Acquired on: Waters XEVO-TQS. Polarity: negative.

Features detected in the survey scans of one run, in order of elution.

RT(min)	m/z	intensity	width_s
7.35	273.733	8.0e5	79
7.35	198.130	7.2e5	16
7.35	196.146	4.7e5	21
7.40	117.147	1.7e6	29
7.40	141.154	1.6e6	24
7.40	273.925	8.9e5	26
7.44	154.726	2.3e6	13
7.44	232.956	1.4e6	32
7.44	273.989	1.2e6	26
7.44	195.890	9.0e5	13
7.44	273.797	8.8e5	47
7.44	141.346	7.3e5	18
7.44	174.060	6.4e5	37
7.44	200.691	4.9e5	18
7.48	208.949	1.8e6	18
7.48	149.029	1.3e6	16
7.53	194.802	3.1e6	40
7.53	194.866	3.0e6	13
7.53	196.850	2.1e6	16
7.53	172.459	2.0e6	55
7.53	196.722	1.7e6	21
7.53	140.706	1.6e6	24
7.53	117.211	1.3e6	26
7.53	196.914	1.3e6	21
7.53	65.866	9.5e5	29
7.53	194.353	8.3e5	37
7.53	202.804	6.7e5	34
7.57	148.772	7.8e5	32
7.57	206.901	6.9e5	29
7.57	220.920	6.8e5	29
7.62	119.003	1.2e6	29
7.62	233.020	1.2e6	13
7.62	233.276	9.1e5	32
7.62	201.203	9.0e5	16
7.62	191.025	7.5e5	34
7.62	65.994	5.9e5	21
7.66	174.764	1.1e6	26
7.66	336.531	6.1e5	11
7.70	194.674	2.1e6	11
7.70	106.263	1.5e6	16
7.70	133.728	1.4e6	18
7.70	133.984	1.4e6	11
7.70	166.506	1.3e6	18
7.70	134.112	1.3e6	24
7.70	107.159	1.1e6	40
7.70	167.210	1.0e6	50
7.70	62.152	9.6e5	21
7.70	61.896	9.1e5	18
7.70	118.747	8.3e5	53
7.70	254.849	8.0e5	18
7.70	337.043	7.2e5	24
7.70	194.097	6.0e5	18
7.75	194.930	2.5e6	11
7.75	166.826	2.3e6	21
7.75	106.071	1.9e6	24
7.75	95.316	1.8e6	16
7.75	155.110	1.7e6	16
7.75	140.898	1.6e6	18
7.75	191.089	1.3e6	53
7.75	83.151	9.2e5	18
7.75	164.969	6.8e5	24
7.75	120.156	6.8e5	32
7.75	255.873	5.2e5	18
7.75	124.125	4.9e5	18
7.75	66.122	4.7e5	18
7.79	197.042	1.3e6	26
7.79	166.570	1.3e6	50
7.79	163.177	1.1e6	24
7.79	205.108	9.2e5	24
7.79	208.757	7.4e5	29
7.79	255.361	5.2e5	26
7.83	105.879	1.7e6	18
7.83	190.961	1.3e6	47
7.83	106.007	1.0e6	61
7.83	173.356	9.9e5	103
7.83	106.391	9.0e5	18
7.83	136.673	4.6e5	24
7.88	240.317	6.7e5	18
7.88	197.298	6.3e5	24
7.88	204.980	5.7e5	29
7.88	159.976	4.2e5	16
7.92	95.252	1.5e6	21
7.92	154.918	1.4e6	26
7.92	65.737	1.3e6	16
7.92	258.754	1.2e6	16
7.92	232.699	9.4e5	53
7.92	201.651	4.4e5	26
7.97	173.292	1.6e6	40
7.97	232.892	1.2e6	18
7.97	274.053	1.0e6	29
7.97	165.033	1.0e6	26
7.97	273.477	9.9e5	21
7.97	232.763	9.7e5	18
7.97	209.077	8.6e5	32
8.01	154.662	1.7e6	16
8.01	166.634	1.7e6	21
8.01	141.026	1.3e6	16
8.01	232.828	1.3e6	13
8.01	196.850	1.1e6	32
8.01	95.956	5.6e5	16
8.05	173.036	2.4e6	21
8.05	141.218	1.5e6	18
8.05	95.380	7.9e5	18
8.05	190.896	7.0e5	47
8.05	223.161	6.9e5	21
8.05	67.786	6.0e5	26
8.05	151.077	6.0e5	18
8.05	201.075	5.9e5	74
8.05	202.996	5.9e5	29
8.05	119.003	5.8e5	13
8.10	220.984	7.8e5	100
8.14	155.174	1.3e6	21
8.14	137.057	6.0e5	18
8.19	174.828	1.3e6	16
8.19	138.081	9.3e5	16
8.19	218.040	8.0e5	42
8.19	191.217	7.8e5	29
8.19	273.989	6.8e5	45
8.19	193.137	6.6e5	34
8.19	166.698	6.5e5	21
8.19	336.787	6.4e5	21
8.19	150.885	4.1e5	21
8.23	59.335	3.3e6	11
8.23	179.117	8.2e5	26
8.23	174.060	5.6e5	16
8.23	140.514	5.6e5	21
8.27	117.339	1.2e6	13
8.27	202.932	9.3e5	21
8.27	140.578	6.7e5	42
8.27	220.664	6.4e5	21
8.32	166.826	1.8e6	13
8.32	154.854	1.7e6	11
8.32	58.439	1.2e6	24
8.32	136.033	1.2e6	29
8.32	197.106	5.3e5	16
8.32	228.923	4.9e5	18
8.32	259.010	3.2e5	21
8.36	95.059	2.9e6	13
8.36	94.547	1.7e6	26
8.36	141.090	1.4e6	58
8.36	118.619	1.1e6	18
8.36	190.640	6.5e5	18
8.36	200.627	6.4e5	21
8.36	209.013	5.3e5	66
8.36	94.419	4.8e5	24
8.36	82.703	3.9e5	21
8.41	221.241	8.1e5	42
8.41	386.844	4.0e5	26
8.45	116.763	2.4e6	40
8.45	117.019	2.3e6	24
8.45	116.634	1.5e6	42
8.45	105.623	1.0e6	21
8.45	105.879	9.4e5	29
8.45	190.832	9.2e5	16
8.45	235.132	7.7e5	45
8.45	116.442	7.0e5	29
8.49	179.181	9.8e5	40
8.49	194.545	8.8e5	34
8.49	220.856	8.5e5	24
8.49	195.954	7.5e5	24
8.49	292.938	7.2e5	21
8.49	173.932	5.2e5	16
8.54	95.252	1.9e6	11
8.54	191.089	6.2e5	13
8.54	255.297	5.9e5	18
8.54	232.635	5.5e5	32
8.54	165.161	4.5e5	42
8.58	94.803	3.7e6	11
8.58	58.503	2.6e6	26
8.58	154.918	2.1e6	21
8.58	172.651	1.9e6	29
8.58	96.980	1.0e6	16
8.58	119.003	5.3e5	21
8.58	173.868	4.6e5	26
8.58	240.829	4.5e5	26
8.63	216.503	1.8e6	13
8.63	167.146	1.2e6	13
8.63	191.025	9.5e5	34
8.63	157.095	9.1e5	24
8.63	172.395	6.9e5	24
8.67	119.067	8.0e5	42
8.67	174.508	5.5e5	26
8.67	235.004	5.0e5	16
8.71	172.907	2.3e6	24
8.71	94.547	2.0e6	32
8.71	175.020	1.3e6	42
8.71	233.084	1.2e6	61
8.71	82.767	1.1e6	29
8.71	140.834	9.8e5	13
8.71	224.954	8.4e5	21
8.71	201.203	7.5e5	13
8.71	166.378	6.4e5	24
8.71	173.996	5.9e5	29
8.71	116.186	5.6e5	18
8.71	121.948	5.0e5	26
8.71	208.629	4.3e5	40
8.76	140.770	1.1e6	66
8.76	194.417	6.1e5	34
8.76	254.849	4.9e5	21
8.76	336.659	4.9e5	29
